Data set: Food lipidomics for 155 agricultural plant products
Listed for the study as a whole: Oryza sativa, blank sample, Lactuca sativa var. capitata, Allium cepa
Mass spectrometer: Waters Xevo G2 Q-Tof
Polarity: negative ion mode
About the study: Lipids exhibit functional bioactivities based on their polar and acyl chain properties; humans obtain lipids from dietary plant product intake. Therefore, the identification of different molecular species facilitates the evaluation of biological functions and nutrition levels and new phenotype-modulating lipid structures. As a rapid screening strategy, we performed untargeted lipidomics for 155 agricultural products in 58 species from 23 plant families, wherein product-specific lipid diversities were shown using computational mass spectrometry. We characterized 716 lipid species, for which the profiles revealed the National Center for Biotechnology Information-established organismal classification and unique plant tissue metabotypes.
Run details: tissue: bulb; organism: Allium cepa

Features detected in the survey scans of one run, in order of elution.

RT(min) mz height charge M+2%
4.42 691.438 6.8e2 1 -
4.42 671.460 5.6e2 - -
4.42 843.581 2.2e2 - -
4.43 795.546 4.2e2 - -
4.44 954.505 5.8e2 - -
4.45 1565.170 5.0e2 - -
4.45 784.505 3.0e2 - -
4.45 1458.051 1.9e2 - -
4.47 814.497 5.8e2 1 -
4.48 873.574 1.9e2 - -
4.49 740.520 2.2e2 - -
4.49 919.551 2.1e2 - -
4.51 821.570 5.2e2 - -
4.51 692.430 2.0e2 - -
4.52 1503.138 3.2e2 - -
4.52 695.467 3.0e2 - -
4.55 672.463 3.3e2 - -
4.55 848.595 3.0e2 - -
4.55 1590.162 2.7e2 - -
4.55 844.603 1.9e2 - -
4.55 1529.118 1.8e2 - -
4.56 898.584 3.5e2 - -
4.56 137.007 3.1e2 - -
4.56 868.623 2.0e2 - -
4.58 159.971 2.1e2 - -
4.59 883.555 5.5e2 - -
4.59 857.536 2.6e2 - -
4.60 823.562 4.2e2 - -
4.60 432.621 3.3e2 - -
4.61 829.570 5.6e2 - -
4.61 148.054 4.0e2 - -
4.61 795.553 3.3e2 - -
4.61 561.495 2.4e2 - -
4.62 770.577 5.4e2 - -
4.62 160.843 2.2e2 - -
4.63 872.572 6.1e2 - -
4.64 691.436 6.7e2 - -
4.64 898.577 5.7e2 - -
4.64 796.550 4.0e2 - -
4.64 219.846 2.9e2 - -
4.64 673.487 1.9e2 - -
4.66 697.483 2.4e2 - -
4.66 123.054 2.9e2 - -
4.66 944.565 2.9e2 - -
4.66 846.578 2.0e2 - -
4.67 199.805 6.8e2 - -
4.67 197.804 6.7e2 - -
4.67 697.495 5.2e2 - -
4.67 107.024 4.1e2 - -
4.67 619.550 2.2e2 - -
4.67 806.575 4.9e2 - -
4.67 144.880 4.7e2 - -
4.67 818.597 2.5e2 - -
4.67 741.545 2.0e2 - -
4.67 819.532 1.9e2 - -
4.68 848.592 3.1e2 - -
4.68 696.495 6.0e2 - -
4.68 572.501 4.5e2 - -
4.68 884.558 3.7e2 - -
4.68 261.893 1.9e2 - -
4.68 583.528 4.2e2 - -
4.68 730.534 4.1e2 - -
4.68 823.573 2.2e2 - -
4.68 698.487 1.9e2 - -
4.69 195.812 6.7e2 - -
4.69 976.520 5.7e2 - -
4.69 693.453 5.4e2 - -
4.69 159.978 3.6e2 - -
4.69 951.518 2.8e2 - -
4.69 857.521 1.9e2 - -
4.70 991.655 4.4e2 - -
4.70 856.536 3.9e2 - -
4.70 699.500 2.1e2 - -
4.70 714.501 2.0e2 - -
4.70 944.563 1.9e2 - -
4.70 692.435 4.1e2 - -
4.70 858.616 2.2e2 - -
4.70 833.608 2.2e2 - -
4.70 743.549 2.1e2 - -
4.70 829.566 5.2e2 - -
4.70 221.836 2.5e2 - -
4.70 320.720 2.5e2 - -
4.71 873.588 4.1e2 - -
4.71 697.472 3.2e2 - -
4.71 819.593 3.1e2 - -
4.71 952.524 2.5e2 - -
4.71 883.541 2.2e2 - -
4.71 827.570 4.8e2 - -
4.71 992.670 3.5e2 - -
4.71 160.842 3.0e2 - -
4.72 857.605 5.2e2 - -
4.72 992.656 4.0e2 - -
4.72 826.551 3.0e2 - -
4.72 846.597 1.8e2 - -
4.73 137.011 3.1e2 - -
4.73 1019.669 2.9e2 - -
4.73 844.606 2.1e2 - -
4.73 768.531 1.9e2 - -
4.73 774.600 6.5e2 - -
4.73 829.580 6.4e2 - -
